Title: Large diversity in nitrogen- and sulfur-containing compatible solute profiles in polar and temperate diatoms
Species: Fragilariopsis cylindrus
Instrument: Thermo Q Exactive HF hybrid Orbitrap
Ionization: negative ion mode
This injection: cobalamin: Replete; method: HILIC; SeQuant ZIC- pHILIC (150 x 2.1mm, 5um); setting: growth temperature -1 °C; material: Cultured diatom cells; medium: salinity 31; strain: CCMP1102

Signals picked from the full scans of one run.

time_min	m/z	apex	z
18.00	93.008	3.0e5	-
18.00	160.051	3.0e5	-
18.00	119.024	2.4e5	-
18.00	173.046	1.6e5	-
18.00	108.039	1.3e5	-
18.00	134.981	1.1e5	-
18.02	60.967	5.8e5	-
18.02	66.009	4.4e5	-
18.02	123.019	1.5e5	-
18.03	249.970	1.5e5	-
18.03	113.035	1.4e5	-
18.03	91.021	1.4e5	-
18.03	127.050	9.9e4	-
18.05	115.039	1.7e5	-
18.05	100.039	1.7e5	-
18.05	84.008	1.7e5	-
18.05	119.060	1.1e5	-
18.06	80.964	7.2e5	-
18.06	72.008	1.5e5	-
18.06	283.637	9.2e4	-
18.08	61.115	4.3e5	-
18.08	213.073	2.1e5	-
18.08	87.019	1.4e5	-
18.08	115.075	9.5e4	-
18.10	227.425	2.2e5	-
18.10	190.073	2.0e5	-
18.11	171.067	5.3e5	-
18.11	216.089	1.8e5	-
18.13	72.992	1.4e5	-
18.14	88.003	1.4e5	-
18.14	95.979	9.4e4	-
18.14	133.059	8.4e4	-
18.16	60.974	1.9e5	-
18.17	165.019	1.8e5	-
18.17	73.028	1.1e5	-
18.21	150.066	6.2e5	-
18.21	110.035	5.0e5	-
18.21	99.019	3.5e5	-
18.21	108.056	2.1e5	-
18.21	161.046	2.0e5	-
